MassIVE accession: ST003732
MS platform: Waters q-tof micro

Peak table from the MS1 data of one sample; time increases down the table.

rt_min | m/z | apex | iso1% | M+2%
7.54 | 759.643 | 1.6e3 | - | -
7.55 | 1032.831 | 6.4e3 | 62 | -
7.55 | 754.692 | 3.4e3 | 50 | 18
7.55 | 832.735 | 3.2e3 | - | -
7.55 | 924.792 | 2.4e3 | - | -
7.55 | 703.623 | 1.4e3 | - | -
7.55 | 754.684 | 2.5e3 | 69 | 25
7.55 | 698.662 | 1.7e3 | 38 | -
7.56 | 698.676 | 2.3e3 | - | -
7.56 | 858.758 | 1.7e3 | - | -
7.56 | 1034.848 | 8.6e3 | 67 | 21
7.56 | 978.788 | 2.0e3 | - | -
7.56 | 1004.799 | 1.7e3 | - | -
7.56 | 985.818 | 1.6e3 | - | -
7.56 | 149.024 | 5.7e3 | - | -
7.56 | 833.742 | 2.0e3 | - | -
7.56 | 1060.861 | 1.7e3 | - | -
7.57 | 664.457 | 5.4e3 | - | -
7.57 | 858.750 | 1.4e3 | - | -
7.58 | 832.762 | 1.4e3 | - | -
7.59 | 998.820 | 1.5e3 | 77 | -
7.59 | 1164.043 | 1.6e3 | - | -
7.61 | 121.102 | 6.0e3 | 10 | -
7.61 | 137.132 | 3.1e3 | 11 | -
7.61 | 607.484 | 3.0e3 | 43 | -
7.61 | 299.274 | 2.5e3 | - | -
7.61 | 569.532 | 2.4e3 | 30 | -
7.61 | 191.180 | 2.3e3 | - | -
7.61 | 119.086 | 2.1e3 | - | -
7.61 | 83.086 | 2.0e3 | - | -
7.61 | 221.226 | 1.9e3 | - | -
7.61 | 1177.001 | 1.7e3 | 51 | -
7.61 | 870.754 | 1.0e4 | 63 | -
7.61 | 217.196 | 9.2e3 | 19 | -
7.61 | 247.242 | 9.1e3 | - | -
7.61 | 273.258 | 9.0e3 | 23 | -
7.61 | 205.195 | 7.4e3 | 20 | -
7.61 | 95.086 | 6.0e3 | - | -
7.61 | 179.180 | 5.7e3 | 18 | -
7.61 | 123.118 | 5.2e3 | 14 | -
7.61 | 369.663 | 5.1e3 | - | -
7.61 | 386.377 | 4.4e3 | 42 | -
7.61 | 285.258 | 4.0e3 | - | -
7.61 | 261.257 | 3.5e3 | - | -
7.61 | 151.149 | 3.0e3 | - | -
7.61 | 111.117 | 2.8e3 | - | -
7.61 | 81.070 | 2.8e3 | - | -
7.61 | 271.243 | 2.7e3 | - | -
7.61 | 369.561 | 2.6e3 | - | -
7.61 | 301.286 | 2.1e3 | - | -
7.61 | 231.210 | 1.9e3 | - | -
7.61 | 972.801 | 1.7e3 | 69 | -
7.61 | 93.070 | 1.7e3 | - | -
7.61 | 229.195 | 8.9e3 | 19 | -
7.61 | 163.148 | 7.8e3 | 13 | -
7.61 | 109.101 | 7.0e3 | 11 | -
7.61 | 193.196 | 5.5e3 | 16 | -
7.61 | 201.164 | 5.3e3 | 14 | -
7.61 | 165.164 | 4.7e3 | 14 | -
7.61 | 245.226 | 4.6e3 | - | -
7.61 | 313.289 | 4.6e3 | - | -
7.61 | 133.102 | 3.4e3 | - | -
7.61 | 177.164 | 3.0e3 | - | -
7.61 | 207.210 | 2.7e3 | - | -
7.61 | 107.086 | 2.5e3 | - | -
7.61 | 737.698 | 2.3e3 | 64 | -
7.61 | 97.101 | 2.3e3 | - | -
7.61 | 159.118 | 2.1e3 | - | -
7.61 | 187.148 | 2.0e3 | - | -
7.61 | 125.133 | 1.8e3 | - | -
7.62 | 215.180 | 1.0e4 | 24 | -
7.62 | 235.241 | 2.2e3 | - | -
7.62 | 241.195 | 1.7e3 | - | -
7.62 | 470.432 | 1.6e3 | 48 | -
7.63 | 714.620 | 7.2e3 | 57 | 14
7.63 | 901.737 | 2.6e3 | - | -
7.63 | 719.573 | 2.9e3 | 57 | -
7.63 | 715.617 | 3.2e3 | 31 | -
7.63 | 958.823 | 1.4e3 | - | -
7.64 | 930.790 | 5.9e3 | 65 | -
7.65 | 663.454 | 1.1e4 | - | -
7.65 | 902.730 | 1.9e3 | - | -
7.66 | 938.884 | 1.4e3 | - | -
7.66 | 888.768 | 1.8e3 | - | -
7.67 | 856.774 | 2.6e3 | 66 | -
7.67 | 576.501 | 2.1e3 | - | -
7.67 | 604.542 | 1.9e3 | 45 | -
7.67 | 953.742 | 1.6e3 | - | -
7.67 | 752.711 | 1.9e3 | 49 | -
7.67 | 857.772 | 1.4e3 | - | -
7.67 | 861.766 | 8.7e3 | - | -
7.67 | 726.698 | 2.3e3 | 51 | -
7.67 | 911.793 | 1.6e3 | - | -
7.67 | 731.652 | 1.6e3 | 38 | -
7.68 | 901.728 | 2.6e3 | - | -
7.68 | 1034.852 | 1.4e3 | 59 | -
7.68 | 862.769 | 5.6e3 | 25 | -
7.68 | 549.487 | 2.5e3 | 36 | -
7.68 | 884.761 | 2.5e3 | - | -
7.68 | 953.759 | 1.5e3 | - | -
7.69 | 603.534 | 6.5e3 | 42 | -
7.69 | 577.519 | 4.2e3 | 30 | -
7.69 | 972.800 | 2.2e3 | - | -
7.69 | 1113.910 | 1.6e3 | - | -
7.69 | 575.505 | 8.7e3 | 43 | -
7.69 | 835.751 | 7.5e3 | 61 | 22
7.69 | 815.652 | 7.1e3 | 55 | 28
7.69 | 601.519 | 2.9e3 | 44 | -
7.69 | 859.756 | 1.5e3 | - | -
7.70 | 863.772 | 2.1e3 | - | -
7.70 | 876.789 | 1.5e3 | - | -
7.70 | 797.734 | 3.4e3 | - | -
7.70 | 1000.826 | 2.3e3 | - | -
7.70 | 1112.891 | 1.8e3 | - | -
7.70 | 773.664 | 1.0e4 | 57 | 16
7.70 | 809.738 | 3.0e3 | 68 | -
7.70 | 1086.883 | 2.2e3 | 59 | -
7.70 | 858.752 | 2.1e3 | - | -
7.70 | 910.807 | 1.5e3 | - | -
7.71 | 1001.834 | 2.3e3 | - | -
7.71 | 915.787 | 1.8e3 | - | -
7.71 | 789.637 | 3.2e3 | 65 | 20
7.71 | 925.790 | 1.7e3 | - | -
7.71 | 664.599 | 1.5e3 | 56 | -
7.72 | 996.839 | 5.3e3 | 77 | 27
7.72 | 887.782 | 8.7e3 | 67 | 24
7.72 | 936.805 | 1.6e3 | - | -
7.72 | 876.812 | 1.5e3 | - | -
7.72 | 867.686 | 1.0e4 | 59 | 24
7.72 | 970.820 | 8.1e3 | 58 | -
7.72 | 669.558 | 2.2e3 | - | -
7.72 | 858.745 | 1.3e3 | - | -
7.73 | 841.670 | 9.4e3 | 50 | 26
7.73 | 979.774 | 2.1e3 | 68 | -
7.73 | 186.221 | 1.3e3 | - | -
7.73 | 664.607 | 1.7e3 | - | -
7.73 | 876.789 | 1.4e3 | - | -
7.73 | 974.817 | 6.2e3 | 70 | -
7.73 | 383.367 | 2.0e3 | - | -
7.73 | 782.722 | 1.3e3 | - | -
7.74 | 954.763 | 6.4e3 | - | -
7.74 | 976.828 | 4.2e3 | 47 | -
7.74 | 910.790 | 4.1e3 | 64 | 42
7.74 | 915.739 | 1.5e3 | 75 | 53
7.74 | 971.717 | 1.4e3 | - | -
7.74 | 955.780 | 2.0e3 | - | -
7.75 | 940.823 | 3.4e3 | - | -
7.75 | 915.802 | 1.9e3 | - | -
7.75 | 902.812 | 1.8e3 | - | -
7.75 | 931.776 | 1.4e3 | - | -
7.75 | 953.761 | 9.5e3 | - | -
7.75 | 893.703 | 9.4e3 | 56 | 25
7.75 | 913.799 | 8.3e3 | - | -
7.75 | 969.734 | 5.3e3 | 79 | 37
7.75 | 989.831 | 3.6e3 | 84 | 33
7.75 | 968.839 | 1.5e3 | - | -
7.75 | 920.717 | 4.0e3 | - | -
7.75 | 884.773 | 3.6e3 | 73 | 26
7.75 | 790.560 | 2.0e3 | - | -
7.75 | 326.378 | 1.5e3 | - | -
7.76 | 878.731 | 1.1e4 | 33 | 15
7.76 | 943.717 | 8.7e3 | - | -
7.76 | 963.816 | 8.0e3 | 58 | -
7.76 | 914.802 | 5.2e3 | 28 | -
7.76 | 858.764 | 1.4e3 | - | -
7.76 | 942.824 | 3.3e3 | 76 | 43
7.78 | 901.732 | 6.3e3 | 59 | -
7.78 | 937.799 | 4.0e3 | 59 | -
7.78 | 917.703 | 3.9e3 | - | -
7.78 | 938.795 | 2.3e3 | - | -
7.78 | 301.142 | 1.7e3 | - | -
7.78 | 371.364 | 2.9e3 | 22 | -
7.78 | 853.731 | 2.4e3 | - | -
7.78 | 752.714 | 2.3e3 | 39 | -
7.78 | 479.447 | 1.3e3 | - | -
7.79 | 721.590 | 2.8e3 | 51 | -
7.79 | 787.677 | 2.0e3 | - | -
7.79 | 757.672 | 3.2e3 | 39 | -
7.79 | 731.661 | 2.0e3 | - | -
7.79 | 944.722 | 1.9e3 | - | -
7.79 | 716.635 | 4.8e3 | 53 | -
7.79 | 782.723 | 4.4e3 | - | -
7.79 | 942.832 | 1.9e3 | - | -
7.79 | 941.816 | 1.7e3 | - | -
7.80 | 695.575 | 6.5e3 | 53 | -
7.80 | 453.431 | 1.9e3 | - | -
7.80 | 942.815 | 2.0e3 | - | -
7.80 | 757.662 | 1.5e3 | - | -
7.81 | 690.618 | 5.9e3 | 53 | 16
7.81 | 865.727 | 4.3e3 | - | -
7.81 | 977.842 | 1.4e3 | - | -
7.81 | 737.550 | 1.4e3 | - | -
7.81 | 1036.868 | 7.4e3 | 77 | 28
7.81 | 711.546 | 3.3e3 | 50 | 34
7.81 | 972.743 | 1.8e3 | - | -
7.81 | 712.548 | 1.7e3 | 63 | -
7.81 | 967.835 | 1.5e3 | - | -
7.81 | 708.514 | 1.5e3 | - | -
7.82 | 839.713 | 6.5e3 | 49 | -
7.82 | 916.810 | 2.2e3 | - | -
7.82 | 969.726 | 1.8e3 | - | -
7.82 | 863.785 | 1.6e3 | - | -
7.82 | 855.686 | 4.6e3 | 75 | 26
7.82 | 876.784 | 2.7e3 | 27 | -
7.82 | 915.811 | 1.5e3 | - | -
7.82 | 916.826 | 1.5e3 | - | -
7.83 | 813.695 | 4.4e3 | 51 | 22
7.83 | 829.669 | 3.5e3 | - | -
7.83 | 841.706 | 2.2e3 | - | -
7.83 | 955.775 | 7.9e3 | 65 | 33
7.83 | 1062.882 | 2.2e3 | 67 | -
7.83 | 1060.865 | 2.1e3 | 86 | -
7.83 | 722.512 | 2.1e3 | 24 | -
7.84 | 971.747 | 7.2e3 | - | -
7.84 | 915.799 | 1.6e3 | - | -
7.84 | 991.847 | 4.0e3 | - | -
7.84 | 809.744 | 6.6e3 | 39 | -
7.84 | 782.724 | 5.1e3 | 69 | -
7.84 | 862.780 | 4.4e3 | - | -
7.84 | 978.877 | 1.6e3 | - | -
7.85 | 867.689 | 5.1e3 | - | -
7.85 | 936.805 | 1.7e3 | - | -
7.85 | 881.702 | 4.1e3 | 56 | 26
7.85 | 1032.838 | 3.5e3 | - | -
7.85 | 1007.822 | 2.4e3 | - | -
7.85 | 992.848 | 2.4e3 | 51 | -
7.85 | 889.808 | 2.4e3 | - | -
7.85 | 891.743 | 2.3e3 | 74 | -
7.85 | 803.648 | 1.6e3 | 58 | -
7.85 | 860.772 | 1.1e4 | - | -
7.85 | 972.751 | 4.4e3 | 51 | -
7.85 | 866.731 | 2.4e3 | - | -
7.85 | 907.716 | 2.1e3 | - | -
7.85 | 932.795 | 1.4e3 | - | -
7.85 | 577.511 | 1.4e3 | - | -
7.85 | 742.640 | 1.3e3 | - | -
7.86 | 783.711 | 1.4e3 | - | -
7.86 | 1033.843 | 1.9e3 | 36 | -
7.86 | 965.831 | 1.1e4 | 66 | 29
7.86 | 1006.818 | 3.9e3 | - | -
7.86 | 978.842 | 3.5e3 | - | -
7.86 | 880.774 | 2.6e3 | 71 | -
7.87 | 953.832 | 5.4e3 | 45 | -
7.87 | 790.566 | 1.5e3 | - | -
7.87 | 1032.822 | 1.3e3 | - | -
7.87 | 997.761 | 2.1e3 | 45 | -
7.87 | 932.782 | 1.6e3 | - | -
7.88 | 1000.834 | 1.5e3 | - | -
7.88 | 841.664 | 1.4e3 | - | -
7.88 | 856.686 | 1.5e3 | - | -
7.89 | 981.790 | 2.3e3 | - | -
7.89 | 906.742 | 1.4e3 | - | -
7.89 | 721.507 | 3.3e3 | - | -
7.89 | 917.750 | 1.6e3 | 61 | -
7.89 | 1077.930 | 1.6e3 | 63 | -
7.89 | 708.508 | 1.5e3 | - | -
7.89 | 892.750 | 1.4e3 | - | -
7.90 | 886.787 | 6.1e3 | - | -
7.90 | 832.776 | 2.3e3 | 55 | -
7.90 | 604.537 | 1.6e3 | - | -
7.90 | 936.801 | 1.5e3 | 62 | -
7.90 | 811.718 | 2.2e3 | - | -
7.90 | 982.799 | 1.7e3 | - | -
7.90 | 737.558 | 1.4e3 | - | -
7.90 | 877.728 | 1.1e4 | - | -
7.90 | 806.760 | 5.2e3 | - | -
7.90 | 780.746 | 3.1e3 | 62 | -
7.90 | 910.792 | 1.5e3 | - | -
7.91 | 807.750 | 1.9e3 | - | -
7.91 | 958.820 | 7.1e3 | 68 | 32
7.91 | 972.745 | 2.7e3 | - | -
7.91 | 888.801 | 2.3e3 | - | -
7.91 | 785.695 | 1.8e3 | 48 | -
7.91 | 961.818 | 1.6e3 | - | -
7.91 | 801.707 | 1.6e3 | - | -
7.91 | 858.787 | 1.6e3 | 74 | -
7.91 | 785.716 | 1.5e3 | - | -
7.92 | 997.782 | 1.5e3 | - | -
7.92 | 897.721 | 7.1e3 | - | -
7.92 | 1052.930 | 1.3e3 | - | -
7.92 | 1002.844 | 2.0e3 | 101 | -
7.93 | 603.535 | 3.3e3 | - | -
7.93 | 1051.916 | 2.6e3 | 63 | -
7.93 | 898.707 | 1.9e3 | - | -
7.94 | 882.736 | 1.9e3 | - | -
7.95 | 976.833 | 6.1e3 | - | -
7.95 | 790.560 | 1.6e3 | - | -
7.95 | 932.819 | 1.5e3 | - | -
7.95 | 578.522 | 1.7e3 | - | -
7.96 | 912.803 | 5.5e3 | - | -
7.96 | 883.793 | 2.2e3 | - | -
7.96 | 905.842 | 1.9e3 | - | -
7.96 | 904.824 | 6.2e3 | - | -
7.96 | 892.811 | 1.9e3 | 26 | -
7.96 | 549.487 | 3.9e3 | - | -
7.96 | 856.766 | 2.9e3 | 52 | -
7.96 | 918.818 | 1.9e3 | - | -
7.96 | 964.836 | 1.7e3 | - | -
7.97 | 872.704 | 2.6e3 | 35 | -
7.97 | 908.791 | 1.8e3 | 57 | -
7.98 | 577.519 | 5.0e3 | - | -
7.98 | 856.727 | 1.9e3 | - | -
7.98 | 1024.872 | 1.7e3 | 94 | -
7.98 | 857.776 | 1.4e3 | - | -
7.98 | 852.787 | 5.9e3 | - | -
7.98 | 930.844 | 3.2e3 | - | -
7.98 | 1002.859 | 2.3e3 | - | -
7.98 | 671.577 | 1.6e3 | 60 | -
7.98 | 903.732 | 1.5e3 | - | -
7.98 | 666.614 | 2.6e3 | 65 | 21
7.98 | 551.502 | 2.4e3 | - | -
7.98 | 371.360 | 1.4e3 | - | -
7.98 | 671.568 | 1.4e3 | 65 | -
7.98 | 861.763 | 1.4e3 | - | -
7.99 | 998.849 | 3.1e3 | - | -
7.99 | 817.669 | 6.8e3 | 53 | 19
7.99 | 938.818 | 3.6e3 | - | -
7.99 | 826.765 | 2.1e3 | - | -
7.99 | 523.471 | 2.1e3 | 30 | -
7.99 | 1002.843 | 1.5e3 | - | -
8.00 | 882.753 | 2.9e3 | - | -
8.00 | 898.718 | 2.0e3 | - | -
8.00 | 968.852 | 3.5e3 | - | -
8.00 | 856.741 | 2.1e3 | - | -
8.00 | 977.836 | 4.5e3 | 42 | -
8.01 | 918.831 | 1.4e3 | - | -
8.01 | 697.585 | 1.7e3 | - | -
8.01 | 941.829 | 1.0e4 | - | -
8.01 | 955.775 | 5.4e3 | 59 | -
8.01 | 938.804 | 2.2e3 | - | -
8.02 | 692.633 | 3.7e3 | 58 | -
8.02 | 991.838 | 1.9e3 | - | -
8.03 | 996.873 | 1.4e3 | 48 | -
8.03 | 942.832 | 7.1e3 | 40 | -
8.03 | 971.748 | 3.6e3 | 74 | -
8.03 | 708.529 | 1.7e3 | - | -
8.03 | 970.854 | 2.9e3 | 73 | -
8.04 | 878.796 | 2.6e3 | - | -
8.04 | 991.850 | 2.3e3 | - | -
8.04 | 980.880 | 1.4e3 | - | -
8.04 | 924.801 | 1.1e4 | 63 | -
8.04 | 945.732 | 3.6e3 | 61 | -
8.04 | 930.761 | 3.0e3 | - | -
8.04 | 722.515 | 1.9e3 | - | -
8.04 | 934.796 | 1.5e3 | - | -
8.04 | 186.220 | 1.4e3 | - | -
8.04 | 992.841 | 1.9e3 | - | -
8.05 | 966.828 | 2.1e3 | - | -
8.05 | 929.748 | 3.8e3 | 32 | -
8.05 | 806.754 | 1.4e3 | - | -
8.05 | 718.649 | 6.0e3 | 62 | 20
8.05 | 723.600 | 2.1e3 | 44 | -
8.05 | 739.575 | 1.4e3 | 62 | -
8.06 | 957.788 | 9.6e3 | 76 | 28
8.06 | 993.858 | 4.6e3 | 62 | 27
8.06 | 801.679 | 1.6e3 | - | -
8.06 | 973.761 | 7.8e3 | - | -
8.06 | 969.871 | 2.1e3 | - | -
8.06 | 956.855 | 1.7e3 | - | -
8.06 | 908.806 | 1.7e3 | - | -
8.06 | 893.759 | 6.8e3 | - | -
8.06 | 535.507 | 1.4e3 | - | -
8.07 | 948.749 | 1.1e4 | 43 | 12
8.07 | 909.732 | 5.4e3 | 60 | -
8.07 | 980.856 | 3.8e3 | 41 | -
8.07 | 785.699 | 2.3e3 | 46 | -
8.07 | 186.222 | 2.0e3 | - | -
8.07 | 969.833 | 1.7e3 | - | -
8.07 | 780.743 | 2.8e3 | - | -
8.07 | 975.768 | 2.5e3 | 39 | -
8.07 | 815.729 | 1.7e3 | - | -
8.08 | 754.728 | 2.0e3 | - | -
8.08 | 999.768 | 1.8e3 | - | -
8.08 | 967.843 | 9.6e3 | 69 | 26
8.08 | 1064.897 | 1.4e3 | - | -
8.08 | 894.759 | 4.1e3 | - | -
8.08 | 481.460 | 3.1e3 | 40 | -
8.08 | 983.800 | 2.1e3 | - | -
8.08 | 781.745 | 1.4e3 | 62 | -
8.09 | 934.812 | 2.8e3 | - | -
8.09 | 984.808 | 2.2e3 | - | -
8.09 | 883.716 | 9.8e3 | 64 | 25
8.09 | 759.681 | 2.2e3 | 68 | -
8.09 | 806.769 | 1.4e3 | - | -
8.10 | 865.800 | 3.0e3 | 36 | -
8.10 | 978.848 | 6.6e3 | 94 | -
8.10 | 1000.779 | 1.8e3 | 43 | -
8.10 | 1038.882 | 1.0e4 | 67 | 26
8.10 | 841.726 | 8.7e3 | 64 | 18
8.10 | 857.698 | 7.3e3 | 61 | 22
8.10 | 983.808 | 2.3e3 | - | -
8.10 | 959.772 | 1.8e3 | - | -
8.10 | 722.508 | 1.7e3 | - | -
8.10 | 944.842 | 1.3e3 | - | -
8.11 | 744.663 | 2.2e3 | 59 | -
8.11 | 981.859 | 1.9e3 | - | -
8.11 | 939.786 | 1.8e3 | - | -
8.11 | 984.798 | 1.6e3 | - | -
8.12 | 974.766 | 6.1e3 | 45 | -
8.12 | 1005.862 | 1.5e3 | - | -
